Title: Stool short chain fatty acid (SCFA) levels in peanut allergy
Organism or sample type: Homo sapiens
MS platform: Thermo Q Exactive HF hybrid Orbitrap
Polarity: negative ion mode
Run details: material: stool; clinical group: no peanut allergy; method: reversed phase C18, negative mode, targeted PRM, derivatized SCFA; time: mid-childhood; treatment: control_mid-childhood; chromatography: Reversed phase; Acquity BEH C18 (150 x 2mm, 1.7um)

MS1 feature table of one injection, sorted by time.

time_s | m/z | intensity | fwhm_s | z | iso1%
444 | 332.1217 | 7.7e3 | 4 | - | -
444 | 290.9497 | 6.5e3 | 8 | - | -
444 | 166.0138 | 5.8e3 | 6 | - | -
444 | 177.9518 | 5.3e3 | 40 | - | -
444 | 283.9298 | 4.7e3 | 3 | - | -
444 | 395.9621 | 4.7e3 | 5 | - | -
444 | 205.0117 | 1.1e4 | 50 | - | -
444 | 389.8924 | 7.6e3 | 37 | - | -
444 | 264.0631 | 5.3e3 | 2 | - | -
444 | 209.0794 | 5.3e3 | 23 | - | -
445 | 340.0227 | 1.6e4 | 3 | - | -
445 | 280.9387 | 5.2e3 | 9 | - | -
445 | 199.8991 | 9.4e3 | 2 | - | -
445 | 438.8748 | 9.1e3 | 55 | - | -
445 | 198.9224 | 5.7e3 | 20 | - | -
445 | 384.8633 | 4.9e3 | 11 | - | -
445 | 293.1262 | 1.1e4 | 3 | - | -
445 | 311.1693 | 5.9e3 | 8 | - | -
445 | 443.8319 | 5.6e3 | 9 | - | -
445 | 255.1243 | 6.5e3 | 3 | - | -
445 | 453.9274 | 4.6e3 | 8 | - | -
446 | 369.9225 | 4.6e3 | 4 | - | -
446 | 235.8616 | 1.3e4 | 11 | - | -
447 | 398.8874 | 9.1e3 | 39 | - | -
447 | 164.0460 | 6.7e3 | 46 | - | -
447 | 207.8775 | 5.8e3 | 27 | - | -
447 | 199.9395 | 4.8e3 | 18 | - | -
447 | 489.8304 | 6.8e3 | 64 | - | -
447 | 212.0978 | 4.9e3 | 6 | - | -
447 | 158.0145 | 4.9e3 | 18 | - | -
447 | 233.9183 | 4.6e3 | 5 | - | -
447 | 421.8429 | 6.2e3 | 9 | - | -
447 | 456.8800 | 5.8e3 | 3 | - | -
447 | 163.0394 | 4.9e3 | 8 | - | -
447 | 325.0983 | 6.3e3 | 2 | - | -
447 | 166.0139 | 6.2e3 | 11 | - | -
448 | 267.8872 | 5.1e3 | 39 | - | -
448 | 351.1319 | 4.9e3 | 2 | - | -
448 | 182.9213 | 1.1e4 | 4 | - | -
448 | 152.9247 | 7.3e3 | 52 | - | -
448 | 199.9211 | 4.7e3 | 5 | - | -
449 | 199.0973 | 6.6e3 | 18 | - | -
449 | 166.9427 | 4.6e3 | 10 | - | -
449 | 384.8757 | 4.6e3 | 9 | - | -
449 | 323.9388 | 4.5e3 | 5 | - | -
449 | 155.0707 | 5.9e3 | 5 | - | -
449 | 270.9490 | 5.3e3 | 7 | - | -
449 | 475.8608 | 5.1e3 | 8 | - | -
449 | 174.9970 | 2.1e4 | 5 | - | -
449 | 181.0163 | 1.1e4 | 6 | - | -
449 | 193.9319 | 6.4e3 | 64 | - | -
449 | 318.8754 | 6.2e3 | 45 | - | -
450 | 481.8776 | 5.8e3 | 39 | - | -
450 | 240.9031 | 4.9e3 | 10 | - | -
450 | 209.9352 | 1.3e4 | 64 | - | -
450 | 434.8738 | 5.5e3 | 4 | - | -
450 | 259.9197 | 5.3e3 | 2 | - | -
450 | 276.9226 | 5.0e3 | 3 | - | -
451 | 389.1803 | 9.8e3 | 15 | - | -
451 | 300.9197 | 6.2e3 | 7 | - | -
451 | 199.0585 | 4.6e3 | 3 | - | -
451 | 322.1958 | 8.2e3 | 17 | - | -
451 | 356.9415 | 7.7e3 | 23 | - | -
451 | 343.8942 | 4.9e3 | 25 | - | -
451 | 198.9224 | 5.6e3 | 11 | - | -
451 | 184.9499 | 4.9e3 | 7 | - | -
451 | 263.8898 | 4.6e3 | 9 | - | -
452 | 174.9154 | 2.0e4 | 4 | - | -
452 | 286.0839 | 7.2e3 | 3 | - | -
452 | 261.8928 | 6.8e3 | 49 | - | -
452 | 294.0739 | 6.6e3 | 2 | - | -
452 | 391.8976 | 4.7e3 | 9 | - | -
452 | 201.9322 | 8.5e3 | 40 | - | -
452 | 171.9465 | 6.0e3 | 36 | - | -
452 | 182.9213 | 1.2e4 | 8 | - | -
453 | 199.8992 | 9.9e3 | 7 | - | -
453 | 271.9023 | 6.1e3 | 12 | - | -
453 | 237.8977 | 4.7e3 | 5 | - | -
453 | 235.8636 | 7.7e3 | 3 | - | -
453 | 168.9197 | 6.5e3 | 50 | - | -
453 | 296.8827 | 4.6e3 | 2 | - | -
453 | 384.8633 | 4.6e3 | 5 | - | -
453 | 267.8484 | 5.8e3 | 45 | - | -
453 | 215.0098 | 2.0e4 | 3 | - | -
453 | 162.8384 | 5.7e3 | 49 | - | -
454 | 365.8899 | 1.1e4 | 33 | - | -
454 | 243.0112 | 6.7e3 | 12 | - | -
454 | 207.9844 | 6.2e3 | 12 | - | -
454 | 184.8893 | 5.7e3 | 25 | - | -
454 | 208.0362 | 5.1e3 | 2 | - | -
454 | 165.9301 | 5.0e3 | 10 | - | -
454 | 308.9076 | 4.9e3 | 2 | - | -
454 | 196.0248 | 1.5e4 | 5 | - | -
454 | 199.8989 | 7.2e3 | 4 | - | -
454 | 278.0787 | 5.7e3 | 3 | - | -
454 | 339.9106 | 7.4e3 | 21 | - | -
454 | 249.0308 | 5.4e3 | 11 | - | -
454 | 189.0529 | 5.3e3 | 18 | - | -
455 | 194.9664 | 5.8e3 | 15 | - | -
455 | 196.9436 | 4.7e3 | 17 | - | -
455 | 242.8754 | 7.5e3 | 10 | - | -
455 | 191.1074 | 6.0e3 | 28 | - | -
455 | 439.1017 | 5.4e3 | 2 | - | -
455 | 365.9029 | 4.9e3 | 10 | - | -
455 | 193.9264 | 7.1e3 | 33 | - | -
456 | 475.8607 | 5.4e3 | 18 | - | -
456 | 356.9247 | 5.3e3 | 19 | - | -
456 | 219.9312 | 7.0e3 | 64 | - | -
456 | 298.8879 | 6.1e3 | 43 | - | -
457 | 240.0450 | 5.1e3 | 3 | - | -
457 | 155.0707 | 4.8e3 | 9 | - | -
457 | 402.8995 | 4.7e3 | 6 | - | -
457 | 199.8990 | 8.8e3 | 3 | - | -
457 | 254.9419 | 5.8e3 | 7 | - | -
457 | 392.8472 | 4.9e3 | 15 | - | -
457 | 264.9097 | 5.3e3 | 16 | - | -
457 | 453.9274 | 5.0e3 | 5 | - | -
457 | 456.8798 | 4.8e3 | 5 | - | -
458 | 320.0893 | 9.2e3 | 2 | - | -
458 | 196.8848 | 4.9e3 | 5 | - | -
458 | 308.9076 | 4.7e3 | 8 | - | -
458 | 328.1057 | 5.3e3 | 2 | - | -
458 | 199.0585 | 4.6e3 | 5 | - | -
458 | 237.8977 | 4.7e3 | 6 | - | -
459 | 320.9042 | 1.1e4 | 65 | - | -
459 | 180.9290 | 1.1e4 | 7 | - | -
459 | 179.0345 | 8.7e3 | 31 | - | -
459 | 300.9198 | 5.9e3 | 10 | - | -
459 | 235.9626 | 5.0e3 | 2 | - | -
459 | 174.9141 | 2.3e4 | 8 | - | -
459 | 235.8612 | 1.3e4 | 8 | - | -
459 | 229.9374 | 9.4e3 | 21 | - | -
459 | 334.8812 | 7.2e3 | 24 | - | -
459 | 201.9059 | 6.8e3 | 43 | - | -
459 | 248.8909 | 4.6e3 | 3 | - | -
459 | 272.9547 | 6.0e3 | 36 | - | -
459 | 228.9942 | 1.5e4 | 55 | - | -
459 | 363.8895 | 5.2e3 | 5 | - | -
459 | 356.9247 | 4.9e3 | 10 | - | -
460 | 199.8991 | 1.0e4 | 3 | - | -
460 | 321.9431 | 9.3e3 | 63 | - | -
460 | 192.9708 | 6.9e3 | 15 | - | -
460 | 239.9353 | 5.1e3 | 5 | - | -
460 | 288.9151 | 5.1e3 | 18 | - | -
460 | 355.8940 | 5.4e3 | 9 | - | -
460 | 174.0016 | 9.2e3 | 64 | - | -
460 | 180.8127 | 5.0e3 | 1 | - | -
460 | 345.8649 | 4.7e3 | 7 | - | -
461 | 214.9485 | 5.0e3 | 28 | - | -
461 | 182.9213 | 1.2e4 | 8 | - | -
461 | 191.1074 | 5.8e3 | 23 | - | -
461 | 296.8908 | 7.8e3 | 9 | - | -
461 | 169.0501 | 4.8e3 | 6 | - | -
462 | 468.8977 | 5.9e3 | 8 | - | -
462 | 276.9227 | 5.0e3 | 11 | - | -
462 | 363.8766 | 4.9e3 | 4 | - | -
462 | 171.1022 | 1.6e4 | 30 | - | -
462 | 235.8637 | 7.3e3 | 5 | - | -
462 | 400.9101 | 7.1e3 | 18 | - | -
462 | 166.0138 | 5.6e3 | 3 | - | -
463 | 207.8366 | 1.5e4 | 63 | - | -
463 | 174.9156 | 1.3e4 | 5 | - | -
463 | 180.9307 | 7.4e3 | 5 | - | -
463 | 295.9059 | 5.7e3 | 15 | - | -
463 | 158.0145 | 4.9e3 | 6 | - | -
463 | 160.8414 | 5.2e3 | 11 | - | -
463 | 167.0708 | 4.7e3 | 8 | - | -
463 | 199.8992 | 9.4e3 | 9 | - | -
463 | 420.8605 | 6.2e3 | 31 | - | -
463 | 301.9348 | 7.9e3 | 41 | - | -
463 | 247.9628 | 7.1e3 | 63 | - | -
463 | 209.8336 | 6.4e3 | 51 | - | -
464 | 174.9964 | 2.4e4 | 9 | - | -
464 | 231.9556 | 4.8e3 | 7 | - | -
464 | 249.0305 | 4.7e3 | 8 | - | -
464 | 292.8708 | 4.7e3 | 21 | - | -
464 | 287.0449 | 1.2e4 | 3 | - | -
464 | 241.0391 | 1.1e4 | 2 | - | -
464 | 266.0788 | 7.0e3 | 4 | - | -
464 | 444.8920 | 4.7e3 | 5 | - | -
464 | 235.9902 | 1.3e4 | 9 | - | -
464 | 181.0157 | 1.1e4 | 9 | - | -
464 | 223.0284 | 7.9e3 | 3 | - | -
464 | 420.2151 | 7.6e3 | 3 | - | -
464 | 289.0935 | 7.1e3 | 16 | - | -
464 | 300.0631 | 4.8e3 | 2 | - | -
465 | 182.9881 | 1.8e4 | 53 | - | -
465 | 256.0499 | 6.0e3 | 3 | - | -
465 | 237.9078 | 5.0e3 | 6 | - | -
465 | 268.8689 | 4.8e3 | 15 | - | -
465 | 205.8395 | 1.6e4 | 64 | - | -
465 | 352.8728 | 7.0e3 | 16 | - | -
465 | 264.9097 | 5.7e3 | 18 | - | -
465 | 300.9197 | 5.1e3 | 1 | - | -
465 | 416.8477 | 4.9e3 | 16 | - | -
465 | 230.9863 | 4.8e3 | 7 | - | -
465 | 283.0689 | 1.1e4 | 3 | - | -
465 | 207.9841 | 5.5e3 | 23 | - | -
465 | 323.9388 | 4.9e3 | 5 | - | -
465 | 408.1686 | 1.0e4 | 3 | - | -
